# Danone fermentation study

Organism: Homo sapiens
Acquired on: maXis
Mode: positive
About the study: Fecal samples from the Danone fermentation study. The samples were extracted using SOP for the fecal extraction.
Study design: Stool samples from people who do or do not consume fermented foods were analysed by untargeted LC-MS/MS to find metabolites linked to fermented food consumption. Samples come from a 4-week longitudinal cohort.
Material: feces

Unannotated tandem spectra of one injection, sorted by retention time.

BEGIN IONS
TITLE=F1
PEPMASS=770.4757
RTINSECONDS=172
770.477 100
133.085 35
177.112 12
425.202 10
89.059 10
545.090 9
481.172 8
251.151 8
435.123 8
134.087 8
753.477 7
709.099 6
599.220 6
309.149 6
END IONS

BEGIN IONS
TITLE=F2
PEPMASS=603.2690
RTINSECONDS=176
415.165 100
263.079 46
245.069 34
416.169 14
227.057 9
433.175 9
209.049 5
246.072 5
181.050 4
417.165 4
417.192 3
281.088 3
263.126 3
215.064 2
END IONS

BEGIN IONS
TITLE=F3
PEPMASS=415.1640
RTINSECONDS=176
415.163 100
263.080 80
245.069 53
227.058 22
189.044 18
89.058 12
264.088 8
171.033 7
167.072 6
212.069 6
228.063 6
399.247 6
246.070 5
410.229 5
END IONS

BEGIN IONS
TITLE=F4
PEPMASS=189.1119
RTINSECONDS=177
189.114 100
135.084 13
143.106 12
185.089 12
177.082 11
169.058 9
157.055 9
125.091 8
145.099 8
111.080 8
178.052 8
160.108 7
171.101 7
164.941 7
END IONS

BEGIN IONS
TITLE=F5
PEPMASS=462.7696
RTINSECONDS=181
454.258 100
133.083 71
89.059 62
443.266 45
247.137 41
305.158 38
443.219 36
225.119 36
455.771 35
421.259 31
87.046 29
437.228 27
134.088 25
120.083 24
END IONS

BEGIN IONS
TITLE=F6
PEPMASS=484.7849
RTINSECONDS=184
89.060 100
476.775 99
133.087 89
473.787 89
177.115 74
476.275 72
477.267 65
337.099 53
449.234 47
481.262 46
454.270 41
465.780 37
261.129 37
313.178 37
END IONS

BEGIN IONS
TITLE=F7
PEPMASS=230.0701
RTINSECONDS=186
230.070 100
105.032 50
215.022 38
150.064 23
149.059 21
197.015 15
181.038 8
179.001 8
106.038 7
212.097 7
207.054 5
163.025 4
198.015 4
216.023 3
END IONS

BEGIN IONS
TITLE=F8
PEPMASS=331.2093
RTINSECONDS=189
149.059 100
331.210 48
150.062 7
329.196 5
329.138 4
105.032 3
212.080 2
END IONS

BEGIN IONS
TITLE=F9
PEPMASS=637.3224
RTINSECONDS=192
344.174 100
637.325 96
343.163 60
634.330 21
345.173 20
365.138 20
271.143 17
321.160 17
425.214 16
513.238 15
285.158 15
555.087 12
141.092 12
469.254 11
END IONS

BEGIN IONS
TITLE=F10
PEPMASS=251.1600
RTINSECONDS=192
251.161 100
181.046 7
149.097 5
195.066 5
210.221 5
193.133 5
246.894 4
122.998 4
183.989 4
201.040 4
105.035 4
111.076 4
133.103 4
203.073 4
END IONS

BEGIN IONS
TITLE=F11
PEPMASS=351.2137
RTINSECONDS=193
351.212 100
235.090 18
349.197 11
333.210 7
293.171 6
290.091 4
293.136 4
136.013 4
101.061 3
239.101 3
273.060 3
278.101 3
140.004 3
224.054 3
END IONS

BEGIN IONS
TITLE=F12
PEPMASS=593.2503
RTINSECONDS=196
316.117 100
593.250 94
441.205 34
277.103 28
256.095 22
442.214 17
468.162 15
575.364 14
299.097 14
317.122 14
178.090 11
119.096 10
591.242 10
277.182 10
END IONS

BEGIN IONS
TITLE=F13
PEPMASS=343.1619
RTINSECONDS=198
163.075 100
343.165 59
105.033 21
164.077 7
187.116 7
195.096 6
247.166 6
221.110 5
127.070 4
160.088 4
182.055 4
266.934 4
156.983 4
197.121 4
END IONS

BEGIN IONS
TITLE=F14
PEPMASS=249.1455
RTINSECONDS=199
249.146 100
157.085 4
99.081 4
215.026 3
191.098 3
218.050 3
163.022 3
178.051 3
161.009 3
163.106 3
199.206 3
209.034 3
223.941 3
236.120 3
END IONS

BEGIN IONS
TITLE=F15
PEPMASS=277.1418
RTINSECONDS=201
277.144 100
189.087 15
133.103 12
81.036 9
156.063 9
207.028 9
259.238 8
219.047 7
267.260 7
107.083 7
177.089 7
204.131 7
205.087 7
126.103 7
END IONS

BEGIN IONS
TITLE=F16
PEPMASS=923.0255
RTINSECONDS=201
923.012 100
789.989 58
677.973 45
247.933 19
565.964 17
321.928 15
790.993 11
319.934 10
453.952 9
433.940 6
678.982 5
245.933 5
341.933 5
246.921 5
END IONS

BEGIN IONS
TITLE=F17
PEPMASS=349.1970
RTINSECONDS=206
349.197 100
333.299 6
313.156 5
215.023 5
162.975 5
151.099 5
335.156 5
296.122 5
333.155 5
230.072 4
331.151 4
147.077 4
267.053 4
135.076 4
END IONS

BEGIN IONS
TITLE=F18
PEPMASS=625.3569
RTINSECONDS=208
625.354 100
593.334 92
468.250 82
344.174 56
622.028 45
594.330 29
469.256 29
283.145 27
343.164 19
231.115 19
337.106 17
500.294 17
595.340 17
301.156 15
END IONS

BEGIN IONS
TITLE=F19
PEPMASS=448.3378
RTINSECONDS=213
430.332 100
431.337 32
432.338 12
128.070 7
448.338 7
161.133 6
446.188 3
161.097 3
135.118 3
322.245 3
345.169 3
79.023 2
158.125 2
445.251 2
END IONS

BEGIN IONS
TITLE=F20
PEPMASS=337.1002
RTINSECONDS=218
337.104 100
335.184 12
224.011 1
END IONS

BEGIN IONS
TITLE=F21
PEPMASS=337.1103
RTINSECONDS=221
335.180 100
335.119 6
209.156 5
268.221 5
296.140 4
END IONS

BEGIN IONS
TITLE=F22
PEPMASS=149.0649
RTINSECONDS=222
105.034 100
83.969 11
131.049 9
93.072 8
120.092 8
134.977 7
132.000 7
134.094 7
105.013 6
121.024 6
135.100 6
END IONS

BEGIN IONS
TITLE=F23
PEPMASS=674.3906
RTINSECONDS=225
674.390 100
365.141 37
549.312 35
337.106 33
424.227 26
550.310 19
423.209 14
257.127 12
425.226 10
363.187 8
628.706 8
361.172 7
415.050 7
343.164 7
END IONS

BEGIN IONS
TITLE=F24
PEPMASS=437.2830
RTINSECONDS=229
437.287 100
435.277 47
435.242 32
377.235 14
209.135 13
271.997 13
263.070 12
293.205 12
435.168 12
173.138 12
238.898 12
305.120 11
111.118 11
395.284 11
END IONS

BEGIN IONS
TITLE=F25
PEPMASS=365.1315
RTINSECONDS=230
365.134 100
363.151 3
83.086 2
85.065 2
152.040 2
193.046 2
229.131 2
117.086 2
139.109 2
347.181 2
137.092 2
184.070 2
239.190 2
167.076 1
END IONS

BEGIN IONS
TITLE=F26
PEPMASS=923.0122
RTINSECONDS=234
923.015 100
789.989 57
677.975 47
565.964 23
321.928 18
247.933 15
453.951 14
790.990 11
341.934 8
319.931 8
245.938 8
657.975 7
250.914 7
678.984 6
END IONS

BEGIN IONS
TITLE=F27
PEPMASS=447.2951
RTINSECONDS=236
447.293 100
261.099 6
247.135 5
366.134 5
428.246 5
358.241 4
285.136 4
105.034 4
149.096 4
163.068 4
303.152 4
370.453 4
413.230 4
427.212 4
END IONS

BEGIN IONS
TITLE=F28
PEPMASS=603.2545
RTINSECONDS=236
365.136 100
261.110 45
366.138 31
262.112 8
215.020 5
197.013 4
313.106 4
261.060 3
367.214 3
293.156 3
295.103 3
365.186 3
149.057 3
175.073 3
END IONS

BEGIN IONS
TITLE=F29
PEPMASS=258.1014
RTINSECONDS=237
258.100 100
215.024 78
164.079 77
197.084 50
105.034 45
163.076 39
197.014 36
239.131 23
117.093 21
179.003 15
240.135 15
212.110 14
106.035 14
173.045 14
END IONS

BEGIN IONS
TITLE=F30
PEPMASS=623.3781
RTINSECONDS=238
623.380 100
498.298 44
373.216 30
374.212 12
337.107 10
499.298 8
261.109 7
407.053 7
523.383 6
451.137 6
194.084 6
195.114 6
198.971 6
339.116 5
END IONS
